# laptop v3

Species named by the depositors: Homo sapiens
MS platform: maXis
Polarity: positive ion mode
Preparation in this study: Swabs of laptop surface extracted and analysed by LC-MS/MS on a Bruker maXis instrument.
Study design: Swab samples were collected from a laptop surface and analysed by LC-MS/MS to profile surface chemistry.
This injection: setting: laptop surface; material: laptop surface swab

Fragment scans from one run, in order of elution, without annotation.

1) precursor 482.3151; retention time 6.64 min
95.085 | 0.029
98.063 | 0.020
119.981 | 0.018
123.056 | 0.017
131.116 | 0.017
149.093 | 0.017
155.138 | 0.019
166.093 | 0.018
175.150 | 0.029
187.147 | 0.031
189.165 | 0.017
200.148 | 0.016
205.201 | 0.019
229.141 | 0.017
285.235 | 0.021
286.186 | 0.017
291.152 | 0.016
347.191 | 0.019
366.297 | 0.016
387.237 | 0.016
407.345 | 0.018
471.700 | 0.017
479.303 | 0.024
479.344 | 0.038
479.805 | 0.017
480.311 | 0.024
480.343 | 0.038
482.314 | 1.000

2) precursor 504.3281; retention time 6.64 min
133.096 | 0.057
161.096 | 0.049
190.824 | 0.053
207.091 | 0.052
233.113 | 0.119
239.177 | 0.058
243.233 | 0.045
266.129 | 0.050
273.183 | 0.173
283.267 | 0.056
293.203 | 0.072
319.226 | 0.050
329.226 | 0.044
330.168 | 0.067
351.101 | 0.044
353.211 | 0.047
359.219 | 0.051
367.234 | 0.050
373.200 | 0.044
381.161 | 0.052
390.174 | 0.058
410.337 | 0.044
444.349 | 0.050
486.338 | 0.066
501.322 | 0.088
502.318 | 0.098
502.377 | 0.106
504.327 | 1.000

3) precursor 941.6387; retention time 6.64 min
95.083 | 0.038
149.095 | 0.065
159.113 | 0.035
175.173 | 0.039
178.135 | 0.036
205.192 | 0.036
225.146 | 0.036
227.136 | 0.037
231.120 | 0.037
231.180 | 0.038
259.825 | 0.036
365.194 | 0.055
387.319 | 0.036
416.312 | 0.055
427.218 | 0.037
443.279 | 0.038
471.333 | 0.044
525.357 | 0.036
571.331 | 0.050
615.322 | 0.045
615.419 | 0.042
631.411 | 0.037
646.397 | 0.038
647.400 | 0.038
939.532 | 0.038
939.595 | 0.040
939.629 | 0.087
941.641 | 1.000

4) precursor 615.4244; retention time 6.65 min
105.074 | 0.128
177.086 | 0.135
182.106 | 0.133
184.959 | 0.141
193.116 | 0.143
235.091 | 0.153
238.109 | 0.130
277.182 | 0.130
301.177 | 0.171
303.186 | 0.146
304.236 | 0.130
317.140 | 0.130
317.167 | 0.146
329.208 | 0.141
337.098 | 0.197
375.314 | 0.138
427.287 | 0.166
499.277 | 0.138
506.313 | 0.146
546.371 | 0.146
549.370 | 0.141
553.530 | 0.171
557.387 | 0.187
583.895 | 0.133
585.438 | 0.130
613.314 | 0.130
613.429 | 0.435
615.421 | 1.000

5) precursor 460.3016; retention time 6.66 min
111.078 | 0.020
121.061 | 0.018
123.080 | 0.021
144.076 | 0.018
157.088 | 0.020
166.095 | 0.019
178.117 | 0.018
189.171 | 0.018
197.104 | 0.020
205.192 | 0.018
217.118 | 0.021
229.008 | 0.018
232.230 | 0.021
246.075 | 0.021
255.182 | 0.022
286.233 | 0.018
289.103 | 0.022
335.264 | 0.021
337.160 | 0.022
353.296 | 0.022
367.169 | 0.018
371.303 | 0.019
428.078 | 0.021
441.419 | 0.019
457.309 | 0.024
457.353 | 0.019
458.356 | 0.018
460.301 | 1.000

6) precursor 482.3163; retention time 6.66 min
95.083 | 0.034
111.076 | 0.035
127.112 | 0.042
133.105 | 0.039
146.114 | 0.032
161.100 | 0.033
165.095 | 0.033
173.097 | 0.033
187.153 | 0.035
189.086 | 0.035
205.132 | 0.036
238.048 | 0.038
251.003 | 0.035
263.191 | 0.036
269.206 | 0.035
289.194 | 0.033
291.145 | 0.033
313.213 | 0.035
367.243 | 0.036
413.133 | 0.040
427.255 | 0.036
435.175 | 0.038
449.336 | 0.033
465.223 | 0.033
479.301 | 0.061
479.335 | 0.050
480.286 | 0.053
482.315 | 1.000

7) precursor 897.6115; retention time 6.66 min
138.110 | 0.020
157.085 | 0.017
185.080 | 0.016
193.119 | 0.018
197.110 | 0.016
208.171 | 0.018
223.134 | 0.016
224.106 | 0.018
279.225 | 0.016
314.204 | 0.016
363.217 | 0.019
367.169 | 0.016
393.243 | 0.017
427.207 | 0.018
435.212 | 0.017
439.241 | 0.018
476.304 | 0.019
517.313 | 0.023
522.966 | 0.018
523.953 | 0.017
555.368 | 0.025
597.396 | 0.021
766.184 | 0.017
771.461 | 0.017
893.574 | 0.019
895.529 | 0.016
895.612 | 0.018
897.612 | 1.000

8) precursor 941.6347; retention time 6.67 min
120.087 | 0.170
121.098 | 0.170
126.067 | 0.167
138.033 | 0.167
142.947 | 0.183
155.978 | 0.170
199.120 | 0.186
211.151 | 0.179
227.126 | 0.234
239.119 | 0.170
241.187 | 0.167
261.028 | 0.170
273.173 | 0.196
303.120 | 0.167
333.170 | 0.167
349.201 | 0.212
385.201 | 0.276
445.317 | 0.167
450.270 | 0.176
481.776 | 0.186
489.341 | 0.183
638.260 | 0.173
698.432 | 0.176
751.421 | 0.183
796.508 | 0.183
886.618 | 0.170
939.597 | 0.212
941.635 | 1.000

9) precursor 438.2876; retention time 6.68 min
121.111 | 0.027
135.123 | 0.030
157.090 | 0.045
159.118 | 0.030
173.139 | 0.025
191.186 | 0.040
201.162 | 0.025
221.142 | 0.028
230.130 | 0.025
247.159 | 0.031
249.145 | 0.027
251.119 | 0.029
253.061 | 0.025
259.196 | 0.026
260.231 | 0.028
263.239 | 0.027
269.111 | 0.038
307.264 | 0.029
329.196 | 0.029
373.232 | 0.026
399.286 | 0.033
399.358 | 0.043
427.773 | 0.026
429.246 | 0.025
435.269 | 0.037
435.314 | 0.028
436.286 | 0.046
438.288 | 1.000

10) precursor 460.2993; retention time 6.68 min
85.005 | 0.060
121.112 | 0.059
123.086 | 0.051
123.120 | 0.055
140.077 | 0.051
153.096 | 0.066
163.115 | 0.057
183.124 | 0.057
193.105 | 0.054
199.133 | 0.058
213.123 | 0.084
217.203 | 0.058
249.152 | 0.054
262.131 | 0.059
277.954 | 0.061
280.186 | 0.050
283.126 | 0.057
285.240 | 0.054
297.130 | 0.061
314.282 | 0.062
338.179 | 0.059
363.247 | 0.066
389.262 | 0.064
415.355 | 0.083
443.345 | 0.051
457.317 | 0.135
458.313 | 0.051
460.302 | 1.000

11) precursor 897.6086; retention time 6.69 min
121.113 | 0.090
139.112 | 0.074
143.077 | 0.076
147.060 | 0.089
167.100 | 0.069
177.099 | 0.074
183.070 | 0.077
194.134 | 0.076
261.153 | 0.142
269.160 | 0.072
291.199 | 0.081
293.208 | 0.072
352.215 | 0.107
447.229 | 0.073
463.211 | 0.069
487.299 | 0.073
504.327 | 0.072
543.290 | 0.074
553.220 | 0.072
589.360 | 0.077
591.428 | 0.069
611.405 | 0.114
893.645 | 0.106
894.610 | 0.103
895.527 | 0.091
895.597 | 0.105
895.607 | 0.152
897.611 | 1.000

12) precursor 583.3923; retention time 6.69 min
119.082 | 0.060
135.130 | 0.051
151.107 | 0.047
167.070 | 0.052
199.122 | 0.055
215.189 | 0.061
227.059 | 0.049
266.167 | 0.047
273.148 | 0.050
285.224 | 0.052
293.162 | 0.049
327.127 | 0.052
335.198 | 0.048
393.305 | 0.056
409.072 | 0.049
415.297 | 0.049
416.213 | 0.060
423.310 | 0.049
425.288 | 0.046
445.241 | 0.053
450.327 | 0.047
471.293 | 0.051
495.431 | 0.046
505.364 | 0.058
535.352 | 0.049
543.308 | 0.062
581.393 | 0.161
583.393 | 1.000

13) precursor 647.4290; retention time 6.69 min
107.087 | 0.328
109.101 | 0.267
113.057 | 0.270
139.112 | 0.220
161.093 | 0.199
163.106 | 0.291
185.115 | 0.193
187.115 | 0.176
205.122 | 0.260
207.113 | 0.176
219.142 | 0.176
247.132 | 0.179
251.132 | 0.179
268.153 | 0.176
287.115 | 0.193
315.135 | 0.203
347.210 | 0.182
355.209 | 0.182
434.279 | 0.189
458.862 | 0.209
482.321 | 0.193
501.341 | 0.223
529.369 | 0.176
543.400 | 0.297
602.434 | 0.216
644.373 | 0.220
645.420 | 0.591
647.433 | 1.000

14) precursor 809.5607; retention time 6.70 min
97.104 | 0.013
125.001 | 0.008
141.129 | 0.008
157.099 | 0.009
184.073 | 0.073
185.074 | 0.018
188.073 | 0.007
209.124 | 0.009
227.057 | 0.008
255.068 | 0.007
267.125 | 0.011
284.133 | 0.008
287.148 | 0.007
299.156 | 0.007
337.231 | 0.007
365.142 | 0.009
457.263 | 0.008
463.280 | 0.007
487.366 | 0.007
489.264 | 0.008
645.736 | 0.007
751.101 | 0.008
756.041 | 0.009
771.665 | 0.007
806.524 | 0.014
807.532 | 0.009
807.554 | 0.008
809.558 | 1.000

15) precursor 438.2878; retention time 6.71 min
95.091 | 0.059
105.070 | 0.054
122.076 | 0.059
123.122 | 0.062
133.949 | 0.057
144.102 | 0.066
149.180 | 0.066
154.035 | 0.052
163.121 | 0.054
175.162 | 0.062
177.091 | 0.052
184.003 | 0.070
185.091 | 0.054
193.152 | 0.061
196.129 | 0.052
207.139 | 0.055
233.025 | 0.063
247.234 | 0.055
253.131 | 0.057
267.161 | 0.055
328.227 | 0.055
339.244 | 0.051
381.252 | 0.052
391.219 | 0.065
393.140 | 0.056
422.362 | 0.056
423.319 | 0.051
438.289 | 1.000

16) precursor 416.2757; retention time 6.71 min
119.078 | 0.083
121.096 | 0.063
157.100 | 0.063
176.993 | 0.096
191.110 | 0.064
213.129 | 0.064
213.172 | 0.067
218.160 | 0.076
222.958 | 0.063
225.110 | 0.073
229.207 | 0.083
238.112 | 0.061
239.172 | 0.064
249.107 | 0.067
273.191 | 0.067
290.250 | 0.068
299.156 | 0.071
304.194 | 0.063
316.220 | 0.067
325.287 | 0.081
343.244 | 0.063
360.735 | 0.076
383.340 | 0.066
397.390 | 0.066
401.388 | 0.078
413.318 | 0.146
414.216 | 0.073
416.274 | 1.000

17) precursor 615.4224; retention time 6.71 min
109.105 | 0.058
115.006 | 0.058
175.151 | 0.060
179.089 | 0.058
185.080 | 0.070
187.109 | 0.059
192.972 | 0.059
281.159 | 0.066
283.190 | 0.068
305.170 | 0.058
311.289 | 0.087
317.169 | 0.084
318.174 | 0.060
319.166 | 0.073
322.874 | 0.071
337.222 | 0.058
345.207 | 0.115
349.184 | 0.076
411.332 | 0.059
469.306 | 0.068
493.381 | 0.058
545.387 | 0.058
556.336 | 0.059
583.383 | 0.061
597.413 | 0.059
612.407 | 0.059
613.392 | 0.197
615.420 | 1.000

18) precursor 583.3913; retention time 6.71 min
121.098 | 0.027
143.111 | 0.026
146.095 | 0.029
151.083 | 0.032
165.097 | 0.026
199.150 | 0.059
199.170 | 0.028
211.092 | 0.082
237.125 | 0.032
247.150 | 0.033
251.131 | 0.035
263.256 | 0.027
272.209 | 0.029
291.155 | 0.042
292.194 | 0.027
293.174 | 0.032
314.335 | 0.027
315.160 | 0.061
410.361 | 0.028
413.319 | 0.029
428.374 | 0.027
548.349 | 0.027
576.084 | 0.033
580.363 | 0.030
580.877 | 0.030
581.343 | 0.073
581.406 | 0.081
583.392 | 1.000

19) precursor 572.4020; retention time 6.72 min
105.072 | 0.409
117.093 | 0.441
134.120 | 0.472
164.113 | 0.441
183.073 | 0.464
186.123 | 1.000
203.179 | 0.559
233.111 | 0.543
246.188 | 0.472
261.118 | 0.669
273.169 | 0.543
317.179 | 0.559
337.189 | 0.504
347.305 | 0.480
349.182 | 0.464
356.341 | 0.567
365.224 | 0.441
389.258 | 0.669
411.354 | 0.582
412.366 | 0.488
429.354 | 0.425
447.297 | 0.874
495.326 | 0.417
505.343 | 0.598
563.379 | 0.551
569.342 | 0.937
569.391 | 0.661
570.375 | 0.551

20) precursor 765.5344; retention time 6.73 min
123.076 | 0.007
123.118 | 0.007
131.082 | 0.007
142.939 | 0.007
171.102 | 0.014
179.113 | 0.007
188.071 | 0.008
199.097 | 0.008
279.155 | 0.008
291.128 | 0.007
399.235 | 0.007
431.334 | 0.007
478.270 | 0.008
500.695 | 0.007
579.363 | 0.008
584.298 | 0.010
608.754 | 0.007
677.382 | 0.007
706.203 | 0.008
720.900 | 0.007
734.529 | 0.007
761.528 | 0.008
762.508 | 0.008
763.459 | 0.009
763.501 | 0.009
763.557 | 0.015
763.613 | 0.009
765.535 | 1.000

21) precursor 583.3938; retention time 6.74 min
127.108 | 0.034
155.110 | 0.034
155.145 | 0.037
184.888 | 0.034
195.097 | 0.033
201.052 | 0.036
203.107 | 0.033
203.147 | 0.037
209.114 | 0.033
211.095 | 0.047
221.977 | 0.033
227.740 | 0.041
249.214 | 0.034
274.069 | 0.033
289.144 | 0.034
292.154 | 0.038
323.135 | 0.034
340.274 | 0.033
380.366 | 0.034
397.287 | 0.035
463.308 | 0.035
489.322 | 0.034
565.371 | 0.034
580.331 | 0.047
581.226 | 0.035
581.355 | 0.132
581.390 | 0.090
583.393 | 1.000

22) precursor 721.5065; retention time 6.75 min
135.084 | 0.006
141.098 | 0.006
151.112 | 0.005
184.075 | 0.009
209.127 | 0.006
217.095 | 0.005
223.136 | 0.005
249.115 | 0.005
319.181 | 0.008
343.237 | 0.006
361.687 | 0.006
421.247 | 0.005
422.423 | 0.006
465.337 | 0.017
519.358 | 0.006
530.138 | 0.006
531.315 | 0.005
533.342 | 0.005
545.261 | 0.006
669.527 | 0.006
717.449 | 0.006
718.399 | 0.006
719.452 | 0.018
721.506 | 1.000

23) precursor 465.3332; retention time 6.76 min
50.898 | 0.110
82.952 | 0.100
119.082 | 0.108
121.094 | 0.100
149.141 | 0.132
163.143 | 0.098
169.104 | 0.093
173.131 | 0.129
199.142 | 0.127
201.160 | 0.141
203.172 | 0.108
204.159 | 0.124
209.259 | 0.108
211.154 | 0.117
251.132 | 0.129
296.202 | 0.122
313.204 | 0.120
321.254 | 0.098
329.222 | 0.103
403.278 | 0.129
403.319 | 0.112
406.210 | 0.117
445.380 | 0.100
462.383 | 0.127
462.807 | 0.127
463.305 | 0.108
463.340 | 0.108
465.331 | 1.000

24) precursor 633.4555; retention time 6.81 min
53.075 | 0.005
121.103 | 0.005
145.111 | 0.006
177.186 | 0.005
209.116 | 0.006
237.162 | 0.005
239.246 | 0.005
261.150 | 0.007
299.199 | 0.006
313.187 | 0.007
334.176 | 0.006
335.181 | 0.006
337.234 | 0.006
353.263 | 0.005
391.313 | 0.006
402.364 | 0.006
471.786 | 0.005
473.299 | 0.005
496.548 | 0.005
521.535 | 0.006
573.353 | 0.007
583.861 | 0.006
608.352 | 0.005
616.594 | 0.005
630.407 | 0.006
631.415 | 0.048
631.862 | 0.007
633.455 | 1.000

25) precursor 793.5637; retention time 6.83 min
95.085 | 0.030
97.071 | 0.030
156.068 | 0.032
157.055 | 0.030
179.158 | 0.033
184.073 | 0.044
186.007 | 0.029
190.121 | 0.029
197.131 | 0.031
203.135 | 0.029
263.188 | 0.030
311.939 | 0.029
312.153 | 0.029
325.197 | 0.029
339.262 | 0.033
349.186 | 0.029
381.203 | 0.031
406.290 | 0.046
463.329 | 0.029
465.330 | 0.037
515.287 | 0.049
539.312 | 0.029
597.833 | 0.031
603.377 | 0.029
742.104 | 0.031
791.486 | 0.056
791.530 | 0.071
793.565 | 1.000

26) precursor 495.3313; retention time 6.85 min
53.982 | 0.092
93.054 | 0.103
96.080 | 0.114
110.934 | 0.085
126.968 | 0.098
149.100 | 0.098
161.104 | 0.092
165.044 | 0.081
172.984 | 0.088
211.090 | 0.083
239.172 | 0.079
245.146 | 0.094
255.223 | 0.079
261.252 | 0.083
263.200 | 0.083
267.115 | 0.081
272.176 | 0.099
289.140 | 0.085
326.140 | 0.092
328.147 | 0.083
342.014 | 0.083
379.160 | 0.101
381.162 | 0.087
413.320 | 0.249
449.324 | 0.081
493.297 | 0.116
493.341 | 0.153
495.327 | 1.000

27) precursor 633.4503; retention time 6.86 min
61.943 | 0.078
104.947 | 0.061
144.097 | 0.063
159.118 | 0.063
189.081 | 0.066
192.103 | 0.061
202.147 | 0.066
219.127 | 0.061
223.109 | 0.060
233.197 | 0.060
234.097 | 0.080
295.179 | 0.061
317.175 | 0.077
332.154 | 0.069
333.157 | 0.095
335.181 | 0.095
337.250 | 0.060
359.204 | 0.070
411.331 | 0.060
435.942 | 0.070
443.338 | 0.070
472.299 | 0.065
493.327 | 0.071
528.532 | 0.069
617.398 | 0.065
630.419 | 0.125
631.424 | 0.203
633.455 | 1.000

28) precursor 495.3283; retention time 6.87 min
58.063 | 0.190
95.049 | 0.202
105.074 | 0.218
109.067 | 0.214
130.081 | 0.210
145.094 | 0.171
151.080 | 0.187
173.133 | 0.202
183.062 | 0.198
195.016 | 0.190
209.101 | 0.210
215.180 | 0.175
217.130 | 0.190
225.104 | 0.377
227.129 | 0.369
237.097 | 0.187
247.131 | 0.218
265.247 | 0.187
269.215 | 0.210
296.314 | 0.198
299.256 | 0.194
311.257 | 0.187
332.172 | 0.206
395.315 | 0.182
413.310 | 0.325
449.341 | 0.206
493.340 | 0.607
495.328 | 1.000

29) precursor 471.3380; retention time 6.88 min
105.082 | 0.168
119.065 | 0.168
119.087 | 0.135
121.101 | 0.152
128.959 | 0.175
148.118 | 0.162
165.088 | 0.198
165.189 | 0.139
175.141 | 0.201
178.061 | 0.158
187.150 | 0.149
191.140 | 0.162
191.185 | 0.195
203.177 | 0.284
205.124 | 0.152
217.188 | 0.165
241.202 | 0.142
241.768 | 0.198
302.214 | 0.168
341.665 | 0.142
351.232 | 0.135
396.245 | 0.168
433.161 | 0.158
435.352 | 0.139
455.316 | 0.135
468.367 | 0.142
469.313 | 0.152
471.332 | 1.000

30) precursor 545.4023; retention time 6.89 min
48.966 | 0.015
72.075 | 0.014
96.089 | 0.015
119.078 | 0.015
148.942 | 0.014
149.105 | 0.017
161.095 | 0.015
162.099 | 0.015
163.121 | 0.016
215.133 | 0.015
219.103 | 0.020
265.150 | 0.015
269.180 | 0.017
276.765 | 0.017
291.189 | 0.016
301.174 | 0.015
338.256 | 0.015
345.254 | 0.014
361.226 | 0.015
378.676 | 0.016
388.266 | 0.014
433.198 | 0.015
447.506 | 0.020
461.298 | 0.014
502.806 | 0.015
504.216 | 0.016
543.357 | 0.025
545.402 | 1.000

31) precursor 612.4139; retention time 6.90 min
97.061 | 0.023
121.100 | 0.034
137.051 | 0.022
151.109 | 0.024
171.125 | 0.022
173.133 | 0.021
189.084 | 0.021
199.150 | 0.021
203.048 | 0.032
209.121 | 0.023
216.176 | 0.023
227.186 | 0.022
232.157 | 0.022
317.169 | 0.054
325.225 | 0.021
336.182 | 0.022
336.220 | 0.040
337.234 | 0.021
343.225 | 0.022
346.264 | 0.023
437.356 | 0.023
441.344 | 0.024
449.291 | 0.022
470.211 | 0.022
548.670 | 0.022
609.390 | 0.058
610.399 | 0.046
612.413 | 1.000

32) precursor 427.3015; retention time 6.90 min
425.287 | 1.000
427.296 | 0.171

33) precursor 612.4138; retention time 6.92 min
113.123 | 0.028
203.055 | 0.034
205.161 | 0.024
223.131 | 0.027
229.189 | 0.025
233.229 | 0.025
265.101 | 0.026
267.149 | 0.034
281.249 | 0.026
295.251 | 0.025
317.170 | 0.068
345.194 | 0.030
365.136 | 0.024
377.314 | 0.025
383.233 | 0.025
459.310 | 0.034
472.266 | 0.026
482.296 | 0.025
536.319 | 0.025
543.332 | 0.032
582.353 | 0.025
582.454 | 0.025
588.068 | 0.027
597.382 | 0.025
609.391 | 0.083
610.334 | 0.040
610.415 | 0.047
612.414 | 1.000

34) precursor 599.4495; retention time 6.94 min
54.955 | 0.072
71.935 | 0.075
130.984 | 0.071
133.061 | 0.074
146.105 | 0.075
173.136 | 0.070
181.086 | 0.078
207.125 | 0.079
215.160 | 0.089
229.100 | 0.081
261.115 | 0.082
313.217 | 0.082
335.301 | 0.079
388.205 | 0.075
391.243 | 0.082
431.248 | 0.074
442.335 | 0.072
464.328 | 0.103
480.364 | 0.081
483.302 | 0.078
503.311 | 0.070
506.363 | 0.075
563.378 | 0.216
564.388 | 0.093
568.858 | 0.075
597.375 | 0.103
597.448 | 0.088
599.449 | 1.000

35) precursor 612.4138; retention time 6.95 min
107.092 | 0.038
229.150 | 0.069
255.173 | 0.040
260.155 | 0.039
273.182 | 0.038
301.182 | 0.056
315.155 | 0.051
317.171 | 0.229
318.177 | 0.055
319.226 | 0.046
321.227 | 0.038
326.281 | 0.038
331.221 | 0.043
339.264 | 0.056
369.299 | 0.045
376.305 | 0.044
405.313 | 0.038
416.763 | 0.038
456.469 | 0.051
474.469 | 0.042
545.379 | 0.038
582.858 | 0.040
595.449 | 0.049
609.084 | 0.039
609.408 | 0.056
610.398 | 0.092
610.832 | 0.042
612.414 | 1.000

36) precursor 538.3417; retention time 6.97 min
113.059 | 0.046
178.040 | 0.052
179.118 | 0.057
185.132 | 0.050
185.988 | 0.057
198.808 | 0.048
207.168 | 0.047
241.119 | 0.047
245.145 | 0.054
252.158 | 0.051
253.236 | 0.058
261.113 | 0.050
278.223 | 0.048
293.317 | 0.047
294.217 | 0.072
298.691 | 0.052
309.272 | 0.076
315.224 | 0.055
467.308 | 0.072
493.336 | 0.070
504.149 | 0.047
519.475 | 0.048
522.343 | 0.064
533.831 | 0.050
535.358 | 0.062
536.351 | 0.119
536.391 | 0.056
538.342 | 1.000

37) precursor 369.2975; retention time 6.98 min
111.076 | 0.044
149.136 | 0.121
155.085 | 0.091
156.109 | 0.116
159.115 | 0.095
175.143 | 0.081
184.116 | 0.065
201.018 | 0.086
221.035 | 0.100
233.164 | 0.093
235.230 | 0.088
249.248 | 0.086
269.231 | 0.081
275.311 | 0.053
300.002 | 0.047
305.280 | 0.044
324.258 | 0.065
330.095 | 0.100
330.720 | 0.058
331.212 | 0.079
350.189 | 0.116
351.355 | 0.063
367.229 | 0.088
369.297 | 1.000

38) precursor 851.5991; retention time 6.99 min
90.973 | 0.018
150.067 | 0.020
169.109 | 0.019
184.075 | 0.020
185.091 | 0.019
209.089 | 0.020
213.121 | 0.019
263.145 | 0.021
265.136 | 0.020
283.027 | 0.023
293.208 | 0.028
328.082 | 0.019
341.187 | 0.019
355.155 | 0.019
363.186 | 0.020
367.221 | 0.019
501.375 | 0.019
505.323 | 0.019
548.343 | 0.022
661.477 | 0.019
769.422 | 0.021
831.519 | 0.023
847.502 | 0.023
848.477 | 0.038
848.553 | 0.037
849.531 | 0.031
849.590 | 0.035
851.602 | 1.000

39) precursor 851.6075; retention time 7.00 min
107.079 | 0.020
109.065 | 0.018
147.115 | 0.020
159.080 | 0.019
185.134 | 0.017
201.167 | 0.017
247.168 | 0.020
270.182 | 0.017
282.070 | 0.020
293.208 | 0.028
298.053 | 0.017
323.185 | 0.019
337.097 | 0.018
339.258 | 0.020
367.241 | 0.019
395.197 | 0.018
439.253 | 0.017
477.283 | 0.024
510.350 | 0.018
523.368 | 0.017
549.346 | 0.017
696.901 | 0.019
715.458 | 0.018
848.596 | 0.018
849.557 | 0.022
849.662 | 0.020
849.826 | 0.019
851.608 | 1.000

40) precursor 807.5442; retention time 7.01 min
109.099 | 0.079
123.120 | 0.094
159.109 | 0.087
160.914 | 0.083
184.074 | 0.387
211.130 | 0.084
217.115 | 0.083
230.111 | 0.081
237.131 | 0.081
249.101 | 0.091
252.088 | 0.117
290.216 | 0.084
293.216 | 0.084
331.129 | 0.084
335.264 | 0.120
412.389 | 0.079
469.336 | 0.084
489.246 | 0.099
495.301 | 0.079
495.349 | 0.100
622.429 | 0.084
623.377 | 0.079
803.490 | 0.138
804.495 | 0.131
804.546 | 0.100
804.592 | 0.126
805.516 | 0.160
807.549 | 1.000

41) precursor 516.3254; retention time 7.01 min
90.909 | 0.417
122.963 | 0.354
129.074 | 0.354
195.058 | 0.394
216.943 | 0.496
217.162 | 0.370
237.122 | 0.386
243.939 | 0.378
246.150 | 0.386
247.134 | 0.370
263.165 | 0.370
275.176 | 0.362
313.272 | 0.362
313.310 | 0.441
320.225 | 0.504
321.238 | 0.417
322.249 | 0.614
335.213 | 0.646
337.223 | 0.417
363.270 | 0.386
371.291 | 0.449
413.363 | 0.402
473.329 | 0.504
503.351 | 0.370
512.956 | 0.378
513.356 | 0.717
514.356 | 1.000
514.650 | 0.417

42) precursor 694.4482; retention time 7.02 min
91.055 | 0.082
171.096 | 0.079
199.145 | 0.059
207.136 | 0.059
231.225 | 0.062
267.162 | 0.058
293.154 | 0.057
297.140 | 0.062
341.243 | 0.060
383.252 | 0.065
395.228 | 0.066
401.227 | 0.076
401.336 | 0.064
409.338 | 0.067
439.228 | 0.058
449.306 | 0.061
506.355 | 0.081
507.360 | 0.063
521.403 | 0.074
560.376 | 0.076
641.453 | 0.087
691.376 | 0.058
691.458 | 0.131
691.477 | 0.146
691.529 | 0.139
692.387 | 0.111
692.465 | 0.160
694.448 | 1.000

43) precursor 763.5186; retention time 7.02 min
99.056 | 0.034
134.058 | 0.032
167.976 | 0.030
250.112 | 0.035
261.124 | 0.030
267.164 | 0.034
268.169 | 0.031
277.197 | 0.032
285.030 | 0.038
305.168 | 0.058
318.228 | 0.031
332.212 | 0.036
365.125 | 0.052
371.195 | 0.039
421.215 | 0.030
495.658 | 0.037
543.401 | 0.032
560.828 | 0.034
614.872 | 0.030
650.388 | 0.030
662.472 | 0.044
694.950 | 0.031
759.502 | 0.057
760.441 | 0.033
760.479 | 0.034
760.523 | 0.031
761.510 | 0.072
763.515 | 1.000

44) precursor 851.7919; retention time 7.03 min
161.067 | 0.022
184.115 | 0.032
210.183 | 0.021
215.113 | 0.022
249.136 | 0.022
249.927 | 0.022
258.213 | 0.022
269.230 | 0.022
277.202 | 0.024
307.337 | 0.022
329.300 | 0.022
381.268 | 0.028
397.309 | 0.022
424.397 | 0.027
431.303 | 0.022
451.393 | 0.035
471.395 | 0.023
497.457 | 0.022
514.207 | 0.022
530.413 | 0.025
538.491 | 0.022
556.516 | 0.022
561.488 | 0.022
571.460 | 0.023
609.523 | 0.029
848.696 | 0.046
849.738 | 0.100
851.788 | 1.000

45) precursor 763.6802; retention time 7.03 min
118.125 | 0.040
157.136 | 0.064
161.173 | 0.040
173.121 | 0.035
185.119 | 0.035
191.181 | 0.044
215.259 | 0.041
218.980 | 0.039
233.124 | 0.039
243.198 | 0.040
247.178 | 0.038
269.238 | 0.039
333.278 | 0.048
337.185 | 0.039
359.322 | 0.038
365.215 | 0.056
373.278 | 0.037
377.300 | 0.039
405.316 | 0.048
436.402 | 0.035
495.419 | 0.037
659.611 | 0.046
717.675 | 0.057
748.673 | 0.038
759.625 | 0.055
760.638 | 0.055
761.659 | 0.090
763.681 | 1.000

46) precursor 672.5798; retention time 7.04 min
99.067 | 0.076
107.110 | 0.071
125.125 | 0.076
139.135 | 0.071
161.173 | 0.072
171.139 | 0.069
245.190 | 0.086
266.023 | 0.074
297.247 | 0.083
331.364 | 0.074
350.779 | 0.075
357.271 | 0.124
365.211 | 0.081
377.305 | 0.086
401.350 | 0.074
419.322 | 0.072
427.413 | 0.069
467.449 | 0.072
507.895 | 0.075
586.936 | 0.078
627.600 | 0.072
641.521 | 0.092
641.566 | 0.106
669.571 | 0.193
669.893 | 0.079
670.577 | 0.171
670.622 | 0.088
672.578 | 1.000

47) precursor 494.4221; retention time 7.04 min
91.076 | 0.257
109.124 | 0.289
145.149 | 0.251
162.088 | 0.273
169.118 | 0.278
174.009 | 0.321
177.929 | 0.348
211.185 | 0.257
221.275 | 0.305
227.183 | 0.251
239.150 | 0.299
243.263 | 0.262
243.285 | 0.310
319.281 | 0.257
326.365 | 0.273
337.307 | 0.267
339.376 | 0.294
363.951 | 0.262
398.463 | 0.251
413.408 | 0.289
418.343 | 0.251
420.799 | 0.289
444.394 | 0.246
451.481 | 0.246
491.448 | 0.631
491.898 | 0.289
492.451 | 0.267
494.422 | 1.000

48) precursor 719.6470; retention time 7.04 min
117.092 | 0.025
125.089 | 0.027
163.108 | 0.027
243.987 | 0.025
267.218 | 0.039
273.954 | 0.024
309.233 | 0.024
316.225 | 0.026
335.259 | 0.027
349.277 | 0.046
373.298 | 0.025
411.279 | 0.025
419.325 | 0.046
448.358 | 0.029
449.386 | 0.025
463.368 | 0.044
505.446 | 0.030
517.413 | 0.027
547.476 | 0.031
548.453 | 0.025
651.056 | 0.033
686.606 | 0.027
699.584 | 0.040
715.624 | 0.029
716.622 | 0.030
717.122 | 0.040
717.629 | 0.064
719.644 | 1.000

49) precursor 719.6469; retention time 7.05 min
57.912 | 0.028
159.149 | 0.038
168.131 | 0.029
174.947 | 0.026
221.184 | 0.026
227.186 | 0.032
251.188 | 0.025
284.232 | 0.025
403.310 | 0.028
405.392 | 0.027
417.311 | 0.051
419.326 | 0.056
447.316 | 0.029
463.349 | 0.056
476.252 | 0.027
521.905 | 0.026
533.449 | 0.031
545.456 | 0.037
590.961 | 0.030
601.507 | 0.025
651.888 | 0.030
662.364 | 0.028
686.564 | 0.028
715.625 | 0.033
716.627 | 0.039
717.625 | 0.052
717.692 | 0.051
719.648 | 1.000

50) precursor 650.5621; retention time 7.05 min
90.964 | 0.060
102.087 | 0.049
141.103 | 0.050
149.129 | 0.058
151.184 | 0.053
210.148 | 0.068
223.158 | 0.055
225.164 | 0.050
249.170 | 0.058
261.930 | 0.050
271.222 | 0.062
283.325 | 0.102
325.339 | 0.049
337.180 | 0.063
338.193 | 0.054
371.260 | 0.052
417.402 | 0.064
425.294 | 0.052
463.403 | 0.055
572.643 | 0.051
600.030 | 0.052
632.542 | 0.058
636.569 | 0.051
645.536 | 0.062
647.573 | 0.210
648.418 | 0.055
648.593 | 0.176
650.562 | 1.000

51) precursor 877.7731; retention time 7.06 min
95.106 | 0.029
113.149 | 0.035
155.101 | 0.026
159.001 | 0.026
163.110 | 0.029
176.125 | 0.030
233.120 | 0.030
283.069 | 0.027
311.246 | 0.027
319.245 | 0.031
333.267 | 0.028
368.277 | 0.029
403.354 | 0.028
416.328 | 0.028
429.405 | 0.030
435.316 | 0.031
475.393 | 0.028
521.437 | 0.027
538.444 | 0.030
574.438 | 0.035
575.401 | 0.031
578.463 | 0.032
665.582 | 0.041
863.395 | 0.030
873.773 | 0.031
874.817 | 0.034
875.764 | 0.092
877.776 | 1.000
